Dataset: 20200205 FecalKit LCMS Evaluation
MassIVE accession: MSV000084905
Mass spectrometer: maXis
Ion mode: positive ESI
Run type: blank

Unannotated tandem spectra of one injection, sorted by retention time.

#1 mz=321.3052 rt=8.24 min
#peak_mz,Height
82.9185,7
83.0532,7
96.8910,7
98.0407,6
141.1403,6
184.8705,6
207.1915,6
263.1111,10
263.2578,9
275.1439,8
280.3021,11
303.2948,23
319.2879,9
321.3059,100

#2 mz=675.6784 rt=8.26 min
#peak_mz,Height
95.0211,3
97.0710,4
111.0542,5
111.0910,4
135.0928,3
184.1516,4
321.3048,10
322.3072,8
338.3324,100
339.3353,22
342.7618,5

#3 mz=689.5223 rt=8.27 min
#peak_mz,Height
91.0341,15
94.9829,12
138.8804,15
184.8687,18
338.3282,12
360.3083,15
385.2092,14
397.1812,14
399.1698,12
405.2506,15
494.4978,14
687.3602,14
687.4142,13
689.5137,100

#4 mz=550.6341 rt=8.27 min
#peak_mz,Height
82.9117,5
90.9453,5
155.0871,6
165.1493,7
184.8669,11
211.0809,5
241.0647,5
296.3194,8
298.3360,23
321.1119,6
453.0441,7
511.2932,10
548.8453,5
550.6266,100

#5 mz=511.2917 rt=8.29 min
#peak_mz,Height
115.0439,12
162.8519,13
163.0534,14
163.0856,11
183.0425,21
251.1128,11
255.1401,13
320.8601,13
342.8151,16
396.9135,18
463.7976,12
508.5748,12
509.3078,19
511.2878,100

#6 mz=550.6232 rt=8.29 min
#peak_mz,Height
124.9986,6
182.9547,7
196.8491,11
204.0934,5
298.3480,11
317.1663,6
323.1289,5
381.1783,5
390.2073,6
443.1981,7
463.9901,5
525.7295,6
548.5031,5
550.6228,100

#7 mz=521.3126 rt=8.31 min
#peak_mz,Height
93.0408,8
149.1116,9
184.8696,7
187.0009,7
233.0239,10
267.1137,7
287.0621,7
289.1155,7
346.1126,8
435.1457,7
475.8132,7
518.4190,7
519.3889,8
521.3150,100

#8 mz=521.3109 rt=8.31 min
#peak_mz,Height
133.9590,8
138.8842,7
143.0591,7
184.8749,9
250.9939,9
295.1152,8
305.2394,11
383.2109,7
459.7998,7
482.2484,9
519.2513,13
519.2898,8
519.3351,13
521.3149,100

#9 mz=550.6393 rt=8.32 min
#peak_mz,Height
80.9155,59
144.0008,38
155.0151,32
173.1090,27
195.0475,34
233.1022,42
237.0920,29
247.1502,28
281.0884,33
298.3315,100
313.2264,29
330.1569,29
421.9034,26
490.4847,39

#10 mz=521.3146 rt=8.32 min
#peak_mz,Height
153.0326,5
226.9311,5
264.8947,5
268.7953,6
271.1006,5
279.1450,5
293.0958,5
299.0383,5
361.2001,5
385.1650,6
398.2377,6
518.4428,5
519.3774,8
521.3119,100

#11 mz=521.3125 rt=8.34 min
#peak_mz,Height
97.0344,6
165.0681,6
173.0951,6
182.8761,6
217.0946,7
243.9570,6
253.1285,6
311.0309,6
354.1253,6
464.1840,6
484.8199,6
518.8393,6
519.4341,7
521.3098,100

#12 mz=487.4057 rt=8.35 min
#peak_mz,Height
109.0749,10
181.0636,13
233.0184,9
250.1592,9
293.0893,10
333.2292,12
348.9262,12
369.0515,10
370.9902,10
468.1722,11
484.4851,14
485.3776,12
485.4123,15
487.4096,100

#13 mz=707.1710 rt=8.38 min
#peak_mz,Height
99.0445,15
265.2050,17
297.0629,18
334.9661,17
343.0044,17
349.1544,18
370.7894,19
567.3495,17
620.9943,15
640.9191,20
669.3022,17
705.3511,29
705.5637,18
707.1682,100

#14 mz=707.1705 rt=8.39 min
#peak_mz,Height
178.0929,3
184.8687,5
199.1128,6
223.0452,5
266.9849,4
283.1078,3
300.0510,4
489.2863,4
491.4753,4
536.2847,4
593.4667,4
689.2181,4
704.5508,4
707.1695,100

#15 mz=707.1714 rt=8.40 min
#peak_mz,Height
117.0678,2
266.9841,2
269.8488,2
285.0000,2
371.0921,3
373.0947,3
374.0985,4
416.1183,2
446.1183,2
447.1033,3
624.9438,2
692.4008,2
704.5904,2
707.1695,100

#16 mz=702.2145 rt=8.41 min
#peak_mz,Height
167.0343,18
223.0467,34
266.9844,52
281.0388,54
284.9987,35
297.0691,20
299.0498,28
355.0589,100
356.0689,42
371.0959,24
372.0932,35
429.0811,21
445.1177,37
446.1139,24

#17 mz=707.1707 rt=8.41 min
#peak_mz,Height
165.0328,1
169.0391,1
207.0161,1
225.0412,1
299.0497,2
355.0613,1
356.0616,2
357.0636,1
372.0932,2
373.0936,2
432.0732,1
446.1017,1
705.3758,1
707.1707,100

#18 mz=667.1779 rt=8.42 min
#peak_mz,Height
147.0433,35
225.0260,46
265.0064,21
266.9849,28
341.0061,35
342.0054,28
355.0606,65
356.0591,33
359.0160,50
360.0157,25
361.0230,21
429.0880,100
430.0856,63
431.0846,51

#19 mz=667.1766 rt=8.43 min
#peak_mz,Height
207.0129,15
225.0298,19
239.0715,12
281.0350,14
299.0481,12
341.0128,21
348.9642,13
355.0668,16
359.0199,57
371.0939,15
429.0830,100
430.0864,32
431.0849,29
665.3011,12

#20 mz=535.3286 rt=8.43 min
#peak_mz,Height
123.0130,11
189.0338,11
205.0227,11
239.2208,15
242.8352,21
265.1338,11
281.0417,19
416.6980,14
481.2621,13
494.2188,12
518.4884,13
533.2888,13
533.3511,16
535.3264,100

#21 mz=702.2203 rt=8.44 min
#peak_mz,Height
123.0150,16
223.0448,36
224.0491,13
281.0358,12
297.0705,25
298.0691,12
355.0615,21
356.0706,16
371.0916,100
372.0955,25
373.0816,13
429.0868,13
445.1133,43
446.1142,26

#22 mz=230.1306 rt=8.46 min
#peak_mz,Height
97.0350,49
139.0312,51
141.0640,47
148.9198,54
172.8146,28
182.9526,100
184.8659,77
190.8781,77
200.9613,75
213.1062,51
220.0716,60

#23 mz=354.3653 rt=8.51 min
#peak_mz,Height
92.9992,9
123.0189,11
123.0530,8
124.0450,9
194.9885,9
216.9013,9
240.2195,9
252.1478,9
285.2855,10
312.3132,12
319.8372,9
352.1498,9
352.3546,12
354.3662,100

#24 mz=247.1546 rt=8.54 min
#peak_mz,Height
80.9168,6
124.0615,100
125.0642,14
148.0628,10
206.1222,6

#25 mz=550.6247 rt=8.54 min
#peak_mz,Height
209.1127,3
233.0533,3
235.1179,5
250.1060,3
264.1164,3
291.2127,3
296.3289,3
298.3370,11
302.1131,3
356.0567,3
365.3699,3
512.9650,3
517.4393,4
550.6245,100

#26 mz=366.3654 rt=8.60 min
#peak_mz,Height
80.9160,16
82.9169,16
83.0554,10
137.0348,9
181.0636,7
191.0494,10
193.0682,14
198.8452,10
252.1175,8
283.7442,12
284.2815,61
305.1350,9
327.1811,8
366.3636,100

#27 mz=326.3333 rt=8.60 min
#peak_mz,Height
80.9168,10
102.9765,6
123.0519,6
129.0286,7
209.0737,8
226.0220,6
249.1265,6
253.0879,6
263.8647,6
267.0961,6
268.1117,7
283.2774,5
324.3184,9
326.3319,100

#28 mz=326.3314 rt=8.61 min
#peak_mz,Height
90.9459,8
124.9941,5
137.0346,4
157.0712,4
169.9737,3
182.8755,4
193.0665,5
244.8864,6
251.1084,3
255.1516,3
279.2336,4
279.8799,3
324.3354,5
326.3310,100

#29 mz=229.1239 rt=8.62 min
#peak_mz,Height
83.0567,53
90.9545,66
111.0476,45
112.0916,43
118.0513,51
148.0628,100
151.0897,76
156.9575,43
164.0951,47
172.0644,39
182.9442,41
192.9909,42
210.1293,42
229.1277,39

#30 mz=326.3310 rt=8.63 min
#peak_mz,Height
75.0239,2
80.9160,2
93.0027,2
113.0329,4
123.0527,2
184.8670,3
191.0487,2
197.0624,5
209.0915,2
235.8788,2
239.0759,3
289.1385,2
292.2621,2
326.3329,100

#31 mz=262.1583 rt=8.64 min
#peak_mz,Height
121.0721,80
125.0005,100
147.0642,91
164.0889,80
177.0767,82
205.0352,52
207.0832,84
260.1853,41

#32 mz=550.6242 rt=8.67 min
#peak_mz,Height
115.0500,3
152.0208,3
173.0032,3
205.0647,3
265.0959,3
291.1143,4
296.3167,4
298.3318,9
299.3428,3
326.0622,3
493.2416,3
547.4966,4
548.5176,3
550.6276,100

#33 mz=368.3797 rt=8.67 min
#peak_mz,Height
80.9147,8
137.0299,4
159.0925,5
184.8684,4
194.0725,4
200.1841,9
237.0933,8
239.0757,4
266.9821,4
307.1739,4
361.3977,4
366.1469,3
366.3665,6
368.3805,100

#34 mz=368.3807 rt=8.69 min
#peak_mz,Height
124.0605,4
124.9941,5
135.0918,4
155.0457,5
184.8687,6
196.0615,5
197.0606,6
200.1792,8
208.8705,5
212.2201,5
277.1279,4
366.1861,8
366.3591,5
368.3819,100

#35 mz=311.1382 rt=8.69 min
#peak_mz,Height
95.0579,55
121.0750,47
128.0794,76
130.0367,47
151.1272,47
181.0661,73
198.0581,47
205.1742,51
233.2149,54
249.0977,65
253.1320,59
293.2846,100
309.1290,88
309.1933,65

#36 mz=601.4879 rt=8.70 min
#peak_mz,Height
136.0352,14
162.9473,20
164.9604,16
178.9804,82
179.9827,17
180.9758,15
194.9773,29
195.9728,13
196.9912,22
212.9858,19
244.8392,11
343.1477,14
441.8583,11
601.4802,100

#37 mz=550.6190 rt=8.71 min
#peak_mz,Height
223.0824,22
237.0935,45
251.0566,24
295.1502,22
298.3311,100
299.3331,22
300.3425,26
361.7826,21
362.3136,26
432.9247,21
475.4555,22
489.3510,23
503.2136,22
506.3055,21

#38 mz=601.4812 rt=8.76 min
#peak_mz,Height
124.9967,9
164.9656,22
178.9807,100
179.9823,9
180.9696,10
184.8663,9
194.9764,33
197.9528,11
210.9735,11
214.9689,9
281.0963,9
599.2908,9
599.4520,9
601.4871,59

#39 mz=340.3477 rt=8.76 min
#peak_mz,Height
81.0378,5
83.0545,4
97.0732,8
111.0536,3
111.0908,6
114.0666,5
135.0939,4
163.1263,3
303.2932,5
304.2963,4
321.3063,14
322.3089,7
338.3311,100
340.3466,50

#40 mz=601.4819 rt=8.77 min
#peak_mz,Height
164.9638,46
165.9655,17
178.9809,66
179.9781,22
180.9765,30
181.1006,12
194.9764,39
196.9544,26
196.9916,30
211.0763,16
217.0996,13
249.1333,13
501.7076,13
601.4821,100

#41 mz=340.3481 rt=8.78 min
#peak_mz,Height
81.0391,4
83.0542,4
85.0700,4
95.0562,4
97.0722,6
111.0538,3
135.0924,4
149.1109,3
170.1323,3
303.2944,4
321.3038,17
322.3058,5
338.3325,63
340.3469,100

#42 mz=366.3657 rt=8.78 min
#peak_mz,Height
83.0568,22
100.0466,13
108.0639,14
123.0158,14
140.8805,11
157.0579,12
177.0686,17
212.1842,12
237.0938,16
280.8071,12
307.1358,14
329.1066,14
349.3356,15
366.3647,100

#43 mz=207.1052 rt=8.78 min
#peak_mz,Height
80.9174,20
82.9152,8
83.0295,31
107.0312,10
109.0278,12
124.0618,41
125.0507,9
148.0648,34
149.0642,14
150.0418,19
165.0902,57
166.0795,9
183.9545,10
207.1052,100

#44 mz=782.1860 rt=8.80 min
#peak_mz,Height
170.9388,18
178.9794,43
327.0768,17
342.7655,19
356.0587,28
357.1779,20
372.0984,23
431.2970,19
443.1989,17
479.2150,24
715.3654,17
779.2260,20
780.6292,25
782.1962,100

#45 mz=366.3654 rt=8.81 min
#peak_mz,Height
80.9164,4
82.9142,4
83.0545,4
97.0368,4
97.0718,7
109.0743,4
163.1271,4
226.2006,4
237.0874,3
254.2312,4
331.3232,7
349.3391,16
350.3435,5
366.3643,100

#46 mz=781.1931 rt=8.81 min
#peak_mz,Height
179.0807,6
184.8719,9
255.1080,6
298.0648,6
301.0487,11
351.1419,8
355.1902,6
383.1680,7
407.2440,7
445.1182,7
493.2478,7
668.6584,6
779.4946,7
781.1878,100

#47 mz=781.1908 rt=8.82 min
#peak_mz,Height
160.9949,5
181.1399,5
252.0296,4
299.0512,9
372.0910,8
381.1386,5
446.1125,4
499.1728,4
505.1083,4
521.1330,4
533.3793,4
761.6263,4
779.4550,4
781.1917,100

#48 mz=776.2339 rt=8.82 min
#peak_mz,Height
147.0443,48
207.0140,45
224.0432,62
225.0405,62
247.9153,46
266.9873,99
281.0353,73
307.1003,54
355.0652,45
357.0579,58
371.0945,100
372.0905,48
716.0782,50
773.6088,48

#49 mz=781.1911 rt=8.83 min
#peak_mz,Height
197.0660,2
225.0520,3
266.9883,2
281.0356,2
299.0511,2
357.0567,3
371.0931,3
372.1004,3
373.0847,3
429.0747,1
446.0945,1
447.1182,1
506.1290,1
781.1892,100

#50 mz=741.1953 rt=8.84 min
#peak_mz,Height
147.0397,31
149.0208,38
225.0259,29
239.0807,28
266.9913,31
281.0380,100
299.0504,80
341.0021,23
355.0689,25
359.0216,33
429.0930,32
503.1063,65
504.1189,31
505.1012,34

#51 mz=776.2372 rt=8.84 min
#peak_mz,Height
223.0448,26
266.9878,31
281.0376,73
297.0728,25
355.0614,63
371.0940,100
372.0955,25
373.0903,32
429.0854,26
431.0781,26
445.1161,41
446.1209,19
447.1219,21
503.1058,22

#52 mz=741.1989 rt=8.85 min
#peak_mz,Height
167.0367,15
207.0188,14
225.0267,26
281.0420,54
282.0349,14
299.0493,100
300.0477,19
326.9552,16
341.0074,19
355.0623,21
429.0815,34
430.0818,22
503.1052,46
504.1104,37

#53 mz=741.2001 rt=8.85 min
#peak_mz,Height
149.0199,28
222.0694,23
239.0779,30
281.0373,49
299.0488,100
300.0496,29
326.9593,24
341.0150,38
344.9688,24
359.0172,23
429.0792,68
431.0841,40
503.1044,78
504.1033,31

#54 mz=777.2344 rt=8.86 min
#peak_mz,Height
147.0422,16
207.0154,21
223.0475,29
266.9870,18
267.9845,21
281.0379,22
282.0435,19
297.0745,21
341.0072,16
355.0589,100
356.0687,20
371.0997,67
445.1162,52
446.1024,16

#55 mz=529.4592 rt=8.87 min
#peak_mz,Height
80.9184,9
85.0002,7
190.8854,14
209.0612,8
213.0901,7
226.9366,12
257.0962,7
277.0574,7
294.1303,7
328.9352,7
511.8505,8
526.3163,7
527.4279,13
529.4533,100

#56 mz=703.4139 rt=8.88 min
#peak_mz,Height
99.0156,7
181.0625,9
470.3026,7
539.2266,8
602.4090,8
632.3491,8
641.5386,7
645.3556,12
656.4794,8
657.5550,6
671.3875,30
672.3741,9
701.5610,11
703.4117,100

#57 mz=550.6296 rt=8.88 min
#peak_mz,Height
80.9211,3
81.0400,4
126.0414,3
161.0769,3
184.8680,3
213.0534,4
265.0932,3
298.3352,11
299.0934,2
299.3339,4
491.2618,3
548.2934,3
548.6122,3
550.6257,100

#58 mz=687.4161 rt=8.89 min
#peak_mz,Height
183.0432,2
284.8048,3
368.1935,3
373.0826,3
383.1562,3
401.9903,2
440.9539,2
485.0038,2
516.9629,2
520.1901,2
641.1171,3
684.2840,2
685.4342,22
687.4149,100

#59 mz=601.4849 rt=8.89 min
#peak_mz,Height
164.9628,27
165.9655,9
178.9803,97
179.0861,11
179.9789,10
180.9613,14
194.9811,19
196.9556,9
196.9926,33
210.9717,13
212.9899,11
249.0628,20
599.3489,13
601.4885,100

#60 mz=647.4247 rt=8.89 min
#peak_mz,Height
80.9150,11
107.9390,11
217.1047,12
255.0357,12
329.1446,15
367.1023,13
414.9972,12
480.2371,20
491.4082,15
587.5347,13
591.3582,24
645.4965,21
645.5538,14
647.4257,100

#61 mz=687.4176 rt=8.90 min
#peak_mz,Height
164.9905,3
179.0858,2
197.0575,3
238.0823,4
246.2181,2
248.9411,3
286.1486,3
320.9315,2
330.7246,3
341.1458,3
371.1594,2
629.3655,3
685.4377,11
687.4142,100

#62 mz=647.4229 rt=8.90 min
#peak_mz,Height
123.0912,12
159.0965,13
198.1637,15
201.1104,12
271.0963,13
271.7470,15
275.0421,14
391.3013,15
537.3027,13
589.3931,13
608.9164,14
645.4968,25
645.5552,13
647.4182,100

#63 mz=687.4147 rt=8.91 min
#peak_mz,Height
175.0167,5
185.1194,3
190.8894,6
232.1650,4
249.0584,4
283.0993,3
285.0034,3
583.5477,4
602.9723,4
685.3527,9
685.4421,20
685.5458,4
685.6459,3
687.4158,100

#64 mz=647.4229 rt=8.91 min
#peak_mz,Height
95.0589,17
155.1271,14
164.9604,14
190.9880,12
191.1199,13
205.1136,14
253.0940,21
316.9375,14
364.9688,17
368.0354,12
423.2109,13
535.2943,14
645.5438,18
647.4238,100

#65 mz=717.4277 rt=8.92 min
#peak_mz,Height
80.9166,25
123.0181,16
217.0910,16
251.0617,17
381.2885,21
402.2145,17
517.2360,18
634.3281,21
669.3998,28
670.4208,27
671.4300,36
715.3021,40
715.5520,18
717.4215,100

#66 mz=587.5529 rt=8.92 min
#peak_mz,Height
156.9751,8
183.0485,10
184.8708,9
213.0990,8
226.9300,10
265.0940,15
297.1378,12
329.1443,12
342.7798,9
367.1759,9
523.0942,8
585.3189,10
585.4786,8
587.5444,100

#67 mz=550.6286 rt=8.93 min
#peak_mz,Height
123.0179,4
126.9462,2
138.0382,2
139.0487,2
164.9241,2
183.0859,2
298.3337,12
299.3436,3
311.0885,2
350.9785,2
387.1996,3
449.3027,2
548.2193,2
550.6290,100

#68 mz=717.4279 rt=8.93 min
#peak_mz,Height
80.9171,10
261.0586,8
342.7572,8
343.1680,7
439.2493,7
497.2637,7
586.3231,7
588.2889,7
630.3339,7
669.4037,34
670.4214,29
672.4261,8
715.6155,8
717.4349,100

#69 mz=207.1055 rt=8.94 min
#peak_mz,Height
83.0331,7
107.0617,9
124.0623,23
148.0678,18
149.0686,8
159.9243,6
165.0921,50
166.0743,23
166.0946,16
167.0713,5
207.1086,100

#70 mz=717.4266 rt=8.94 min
#peak_mz,Height
402.2883,6
462.5498,7
466.9392,6
482.2451,6
669.4133,21
670.4189,32
671.4188,13
687.4189,6
702.4034,18
715.3585,8
715.4099,6
715.5498,6
715.6166,6
717.4271,100

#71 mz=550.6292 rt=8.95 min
#peak_mz,Height
100.8886,2
113.0321,2
121.0383,2
123.0172,2
184.8629,2
193.0673,3
253.0941,2
274.0724,2
298.3337,11
299.3369,5
333.2458,2
392.9000,2
547.3953,3
550.6259,100

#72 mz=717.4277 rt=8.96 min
#peak_mz,Height
184.8723,11
254.8111,11
267.1079,15
385.1678,12
395.1847,10
463.1832,11
466.2675,12
669.4087,32
670.4127,59
671.4203,34
702.4105,16
715.3860,23
715.5677,12
717.4280,100

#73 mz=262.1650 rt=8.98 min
#peak_mz,Height
80.9144,34
90.9453,21
107.9840,36
121.0392,38
135.0959,33
138.0439,41
163.0762,34
182.0460,36
199.1295,41
203.0131,72
222.0630,100
222.9552,20
227.1530,37

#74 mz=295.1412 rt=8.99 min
#peak_mz,Height
123.0146,17
137.0280,12
158.9431,9
162.0844,14
221.0969,13
221.1338,9
235.1192,16
237.0919,58
238.0947,12
251.1700,12
277.0948,9
293.1226,25
293.1537,26
295.1388,100

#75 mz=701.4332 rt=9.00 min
#peak_mz,Height
179.0855,12
195.0816,11
237.0943,7
278.1114,9
281.0316,11
311.1076,9
341.1498,8
342.0099,8
448.1693,8
655.2512,9
662.9780,9
699.0046,8
699.3419,10
701.4303,100

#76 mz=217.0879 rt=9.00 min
#peak_mz,Height
80.9171,7
82.9132,4
133.9045,4
156.0513,7
158.9382,5
176.9316,4
198.1620,5
217.0873,100

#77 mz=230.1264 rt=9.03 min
#peak_mz,Height
109.0745,9
111.0562,12
147.0434,10
148.0686,15
153.0689,13
156.9537,5
195.1163,7
211.0386,10
212.1319,8
230.1235,100

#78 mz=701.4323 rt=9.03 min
#peak_mz,Height
79.0195,2
189.0044,1
223.7989,1
244.8345,1
261.0542,1
271.1009,2
297.0663,1
397.1942,2
532.0536,1
536.8178,1
638.5126,1
644.9337,1
699.4483,2
701.4308,100

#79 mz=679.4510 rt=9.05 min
#peak_mz,Height
249.0958,21
317.2013,21
383.1398,27
439.2006,39
493.2451,23
495.2590,27
511.2631,33
512.2551,25
549.3090,31
605.3853,33
623.3785,47
661.4351,20
677.3340,22
679.4530,100

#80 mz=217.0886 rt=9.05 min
#peak_mz,Height
76.9744,4
80.9165,28
90.9473,25
98.8890,4
135.8994,8
158.0673,5
198.1656,3
217.0883,100

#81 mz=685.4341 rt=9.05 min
#peak_mz,Height
95.0516,15
209.0589,14
236.9141,13
307.1415,14
342.7701,14
381.1895,19
404.3353,19
669.4183,20
682.4308,14
682.9028,14
683.3339,18
683.4926,21
683.6250,26
685.4415,100

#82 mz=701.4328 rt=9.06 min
#peak_mz,Height
115.0254,3
191.0489,3
193.1400,3
197.0928,3
205.1001,4
242.8375,3
309.1517,6
368.0874,3
385.1709,3
403.2951,4
643.5748,3
673.4277,3
698.9802,4
701.4319,100

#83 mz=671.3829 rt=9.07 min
#peak_mz,Height
196.0785,5
237.0952,7
309.1645,6
312.2869,5
327.1593,4
364.7574,5
468.7169,7
651.0444,6
654.1460,5
669.2782,5
669.4291,7
669.5163,5
669.6461,5
671.3860,100

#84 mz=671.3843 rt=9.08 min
#peak_mz,Height
76.9667,3
123.0164,6
137.0211,3
139.0423,3
147.0963,4
311.1279,3
367.2041,4
385.2018,5
413.1714,5
623.3497,4
669.2932,7
669.3373,5
669.6130,4
671.3832,100

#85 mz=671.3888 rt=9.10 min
#peak_mz,Height
135.0222,5
195.0480,6
207.0951,4
237.0769,4
239.0795,5
359.2623,5
418.9056,5
501.1571,5
626.4879,5
668.3084,7
668.3945,6
669.3719,6
669.5457,6
671.3861,100

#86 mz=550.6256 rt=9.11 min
#peak_mz,Height
110.0061,1
156.9677,2
165.9040,1
181.0623,2
216.9071,3
235.1113,2
237.0939,2
242.8357,1
298.3349,7
299.3347,3
338.8627,1
423.2212,1
449.4731,2
550.6263,100

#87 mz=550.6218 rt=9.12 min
#peak_mz,Height
123.0197,2
153.0272,1
184.8705,1
233.9032,1
235.0717,1
298.3377,12
299.3372,4
355.1260,1
380.9630,2
381.1858,2
451.2221,1
473.2467,2
548.9657,2
550.6262,100

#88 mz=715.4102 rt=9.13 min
#peak_mz,Height
137.0325,14
176.0914,15
309.2505,14
364.9915,20
381.2992,19
413.1677,16
669.4024,100
670.4056,22
671.4079,27
672.3922,16
691.3881,14
712.9713,15
713.6455,19
715.4080,26

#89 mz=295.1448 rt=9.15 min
#peak_mz,Height
83.0296,30
90.9507,51
109.0389,35
128.0173,32
158.9417,100
177.0628,31
179.0821,32
203.0959,33
235.0795,44
237.0956,79
254.0781,31
255.0737,41
293.1205,92
293.1673,84

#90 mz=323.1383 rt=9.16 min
#peak_mz,Height
109.0734,25
111.0937,17
149.1134,16
177.0661,18
177.1094,19
207.0718,18
209.0605,28
233.1023,23
263.1460,20
267.1052,19
321.1190,42
321.1590,46
321.3078,23
323.1351,100

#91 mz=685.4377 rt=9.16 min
#peak_mz,Height
124.0631,9
124.9958,11
132.9601,10
180.9887,8
190.8807,15
200.8437,8
341.1549,12
363.2045,13
363.2435,9
371.0936,8
407.3029,9
565.3764,8
683.5723,12
685.4315,100
